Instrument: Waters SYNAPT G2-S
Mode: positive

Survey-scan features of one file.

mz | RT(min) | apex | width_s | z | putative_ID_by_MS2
703.501 | 10.66 | 1.4e4 | 16 | - |
710.605 | 10.66 | 1.2e4 | 16 | 1 |
725.463 | 10.66 | 4.8e3 | 34 | - |
763.482 | 10.66 | 4.3e3 | 74 | - |
807.507 | 10.66 | 3.9e3 | 46 | - |
723.459 | 10.66 | 3.8e3 | 41 | - |
740.461 | 10.66 | 2.9e3 | 82 | - |
749.485 | 10.66 | 2.9e3 | 54 | - |
770.493 | 10.66 | 2.7e3 | 33 | - |
792.908 | 10.66 | 2.7e3 | 26 | - |
724.272 | 10.66 | 2.4e3 | 46 | - |
752.306 | 10.66 | 2.1e3 | 62 | - |
753.493 | 10.66 | 2.0e3 | 66 | - |
712.436 | 10.66 | 2.0e3 | 24 | - |
825.324 | 10.66 | 1.9e3 | 53 | - |
834.596 | 10.74 | 3.1e4 | 33 | 1 | PC 40:6, C48H84NO8P [M+H]+
775.503 | 10.74 | 3.9e3 | 38 | - |
703.442 | 10.74 | 3.1e3 | 58 | - |
699.447 | 10.74 | 3.0e3 | 63 | - |
842.541 | 10.74 | 2.8e3 | 58 | - |
762.495 | 10.74 | 2.8e3 | 74 | - |
665.415 | 10.74 | 2.6e3 | 79 | - |
768.506 | 10.74 | 2.4e3 | 34 | - |
701.435 | 10.74 | 2.3e3 | 62 | - |
751.981 | 10.74 | 2.3e3 | 79 | - |
749.273 | 10.74 | 2.0e3 | 50 | - |
710.452 | 10.74 | 2.0e3 | 61 | - |
744.311 | 10.74 | 2.0e3 | 29 | - |
758.502 | 10.74 | 1.9e3 | 51 | - |
786.905 | 10.74 | 1.9e3 | 70 | - |
747.480 | 10.80 | 4.2e3 | 24 | - |
731.463 | 10.80 | 3.4e3 | 66 | - |
732.455 | 10.80 | 3.2e3 | 37 | - |
705.442 | 10.80 | 2.6e3 | 49 | - |
678.433 | 10.80 | 2.6e3 | 29 | - |
758.473 | 10.80 | 2.4e3 | 29 | - |
808.582 | 10.80 | 2.3e3 | 24 | - |
829.541 | 10.80 | 2.3e3 | 54 | - |
808.525 | 10.80 | 2.3e3 | 41 | - |
733.480 | 10.80 | 2.1e3 | 41 | - |
823.539 | 10.88 | 7.6e3 | 29 | 1 |
768.588 | 10.88 | 2.2e3 | 37 | - |
702.452 | 10.94 | 2.9e3 | 37 | - |
757.474 | 10.94 | 2.3e3 | 24 | - |
795.708 | 10.94 | 2.1e3 | 22 | - |
729.465 | 11.02 | 3.8e3 | 66 | - |
707.454 | 11.02 | 3.4e3 | 58 | - |
846.533 | 11.02 | 3.3e3 | 25 | - |
806.515 | 11.02 | 3.0e3 | 66 | - |
706.436 | 11.02 | 2.8e3 | 37 | - |
771.491 | 11.02 | 2.8e3 | 49 | - |
716.459 | 11.02 | 2.4e3 | 24 | - |
782.504 | 11.02 | 2.3e3 | 46 | - |
820.511 | 11.02 | 2.3e3 | 34 | - |
727.477 | 11.02 | 2.3e3 | 29 | - |
753.068 | 11.02 | 2.2e3 | 24 | - |
826.524 | 11.02 | 2.2e3 | 53 | - |
667.418 | 11.02 | 2.2e3 | 17 | - |
652.415 | 11.02 | 2.2e3 | 16 | - |
757.687 | 11.02 | 2.2e3 | 17 | - |
747.488 | 11.02 | 2.1e3 | 54 | - |
799.497 | 11.02 | 2.0e3 | 62 | - |
752.488 | 11.08 | 3.1e3 | 41 | - |
796.502 | 11.08 | 3.0e3 | 34 | - |
686.427 | 11.08 | 2.9e3 | 61 | - |
764.488 | 11.08 | 2.7e3 | 63 | - |
725.453 | 11.08 | 2.6e3 | 41 | - |
775.479 | 11.08 | 2.5e3 | 34 | - |
668.434 | 11.08 | 2.4e3 | 29 | - |
760.891 | 11.08 | 1.9e3 | 32 | - |
803.499 | 11.08 | 1.9e3 | 29 | - |
765.305 | 11.08 | 1.8e3 | 71 | - |
732.468 | 11.14 | 3.8e3 | 24 | - |
744.478 | 11.14 | 3.2e3 | 20 | - |
733.457 | 11.14 | 2.9e3 | 41 | - |
696.437 | 11.14 | 2.8e3 | 37 | 1 |
797.530 | 11.14 | 2.7e3 | 41 | - |
734.474 | 11.14 | 2.4e3 | 29 | - |
722.469 | 11.14 | 2.4e3 | 46 | - |
714.457 | 11.14 | 2.3e3 | 44 | - |
739.468 | 11.14 | 2.3e3 | 41 | 2 |
734.270 | 11.14 | 2.1e3 | 37 | - |
217.104 | 11.14 | 1.9e3 | 49 | - |
720.447 | 11.14 | 1.8e3 | 41 | - |
312.325 | 11.22 | 1.0e6 | 17 | - | C20H42NO+
694.433 | 11.22 | 2.7e3 | 75 | - |
788.505 | 11.22 | 2.5e3 | 37 | - |
441.295 | 11.22 | 2.4e3 | 17 | - |
794.097 | 11.22 | 2.2e3 | 29 | - |
676.430 | 11.22 | 2.1e3 | 25 | - |
703.458 | 11.22 | 1.8e3 | 25 | - |
822.523 | 11.28 | 3.3e3 | 25 | - |
713.461 | 11.28 | 2.3e3 | 53 | - |
827.538 | 11.28 | 2.1e3 | 74 | - |
818.516 | 11.28 | 1.9e3 | 54 | - |
639.492 | 11.36 | 7.5e3 | 29 | - |
738.455 | 11.36 | 2.5e3 | 29 | - |
684.438 | 11.36 | 2.5e3 | 75 | - |
713.444 | 11.36 | 2.0e3 | 46 | - |
765.483 | 11.42 | 2.1e3 | 25 | - |
839.538 | 11.50 | 2.1e3 | 24 | - |
784.499 | 11.50 | 1.9e3 | 49 | - |
831.528 | 11.50 | 1.8e3 | 17 | - |
826.535 | 11.56 | 3.3e3 | 44 | - |
757.487 | 11.56 | 2.2e3 | 12 | - |
655.465 | 11.62 | 9.2e3 | 45 | - |
794.562 | 11.62 | 2.8e3 | 20 | - |
773.583 | 11.62 | 2.3e3 | 36 | - |
708.508 | 11.76 | 1.2e5 | 17 | 1 |
663.450 | 11.76 | 1.2e5 | 17 | 1 |
685.432 | 11.76 | 1.2e5 | 17 | 1 |
701.405 | 11.76 | 4.3e4 | 17 | 1 |
607.388 | 11.76 | 2.8e4 | 17 | 1 |
495.264 | 11.76 | 2.7e4 | 17 | - |
830.564 | 11.90 | 5.3e3 | 20 | 1 |
804.548 | 11.90 | 3.6e3 | 37 | - |
773.508 | 11.90 | 2.0e3 | 20 | - |
723.453 | 11.90 | 2.0e3 | 42 | - |
748.484 | 11.90 | 1.8e3 | 45 | - |
810.596 | 11.98 | 4.2e4 | 37 | 1 | PC 38:4, C46H84NO8P [M+H]+
832.579 | 11.98 | 2.8e4 | 37 | 1 |
848.552 | 11.98 | 1.6e4 | 37 | 1 |
735.471 | 11.98 | 5.2e3 | 29 | - |
772.581 | 11.98 | 4.6e3 | 40 | - | C43H82NO8P [M+H]+
773.500 | 11.98 | 1.8e3 | 69 | - |
735.480 | 12.10 | 2.7e3 | 32 | - |
736.480 | 12.18 | 2.8e3 | 17 | - |
719.499 | 12.18 | 2.7e3 | 25 | - |
742.577 | 12.18 | 1.8e3 | 29 | - |
217.104 | 12.45 | 2.3e3 | 49 | - |
780.549 | 12.57 | 1.6e4 | 24 | 1 |
802.532 | 12.57 | 9.4e3 | 20 | 1 |
818.508 | 12.57 | 6.0e3 | 20 | 1 |
819.502 | 12.57 | 1.9e3 | 20 | - |
689.545 | 12.65 | 1.3e4 | 12 | - |
705.518 | 12.65 | 8.8e3 | 12 | - |
712.619 | 12.65 | 7.5e3 | 17 | - |
757.553 | 12.71 | 6.5e3 | 28 | - |
103.955 | 13.26 | 1.7e4 | 21 | - |
124.087 | 13.26 | 1.0e4 | 22 | - |
144.982 | 13.26 | 9.0e3 | 21 | - |
146.980 | 13.26 | 4.1e3 | 24 | - |
105.954 | 13.32 | 7.8e3 | 21 | - |
359.239 | 13.32 | 4.3e3 | 17 | - |
229.141 | 13.32 | 2.4e3 | 29 | - |
808.579 | 13.40 | 5.4e5 | 16 | 1 |
782.565 | 13.40 | 3.7e5 | 12 | 1 | C42H82NNaO8P+
804.547 | 13.40 | 2.6e5 | 12 | 1 |
828.547 | 13.40 | 2.4e5 | 16 | 1 | C46H80NO8P [M+Na]+
806.564 | 13.40 | 2.1e5 | 16 | 1 | PC 38:6, C46H80NO8P [M+H]+
830.561 | 13.40 | 2.0e5 | 16 | 1 |
824.552 | 13.40 | 1.8e5 | 12 | 1 |
844.521 | 13.40 | 1.1e5 | 12 | 1 |
798.536 | 13.40 | 8.3e4 | 16 | 1 |
821.525 | 13.40 | 5.3e4 | 21 | - |
834.593 | 13.40 | 3.2e4 | 16 | 1 |
756.549 | 13.40 | 2.8e4 | 16 | 1 |
848.545 | 13.40 | 2.3e4 | 21 | - |
778.531 | 13.40 | 2.1e4 | 16 | - |
749.505 | 13.40 | 1.1e4 | 12 | 1 |
795.569 | 13.40 | 1.0e4 | 16 | - |
818.562 | 13.40 | 1.0e4 | 21 | 2 |
793.552 | 13.40 | 9.4e3 | 21 | 1 |
803.542 | 13.40 | 7.0e3 | 21 | - |
818.505 | 13.40 | 5.8e3 | 12 | - |
795.513 | 13.40 | 5.7e3 | 21 | - |
808.068 | 13.40 | 5.2e3 | 21 | - |
817.056 | 13.40 | 5.2e3 | 16 | - |
796.511 | 13.40 | 5.0e3 | 16 | - |
789.599 | 13.40 | 3.8e3 | 46 | - |
823.513 | 13.40 | 3.2e3 | 24 | - |
743.458 | 13.40 | 2.1e3 | 16 | - |
786.597 | 13.47 | 4.2e5 | 12 | 1 | PC 36:2, C44H84NO8P [M+H]+
760.581 | 13.47 | 2.6e5 | 17 | 1 | PC 34:1, C42H82NO8P [M+H]+
758.563 | 13.47 | 3.5e4 | 17 | 1 |
703.571 | 13.47 | 3.3e4 | 17 | 1 |
812.610 | 13.47 | 2.7e4 | 12 | 1 |
780.548 | 13.47 | 2.3e4 | 17 | 1 |
734.564 | 13.47 | 1.8e4 | 17 | 1 |
184.073 | 13.47 | 1.3e4 | 17 | - |
764.517 | 13.47 | 1.1e4 | 26 | - |
744.550 | 13.47 | 8.7e3 | 17 | - |
768.550 | 13.47 | 8.3e3 | 26 | - |
772.580 | 13.47 | 6.6e3 | 17 | - |
725.552 | 13.47 | 6.4e3 | 21 | - |
371.263 | 13.53 | 7.4e3 | 12 | - |
137.964 | 13.53 | 5.8e3 | 17 | - |
125.986 | 13.53 | 4.0e3 | 12 | - |
113.964 | 13.61 | 7.4e4 | 33 | 1 |
111.968 | 13.61 | 4.1e3 | 28 | - |
115.979 | 13.61 | 2.1e3 | 17 | - |
241.883 | 13.67 | 4.0e3 | 21 | - |
213.889 | 13.67 | 2.5e3 | 21 | - |
131.930 | 13.75 | 7.2e3 | 17 | - |
133.927 | 13.75 | 3.0e3 | 17 | - |
137.987 | 13.95 | 2.6e4 | 53 | 1 |
258.885 | 13.95 | 2.2e3 | 49 | 1 |
275.887 | 14.08 | 2.2e3 | 56 | - |
234.862 | 14.14 | 1.8e3 | 48 | - |
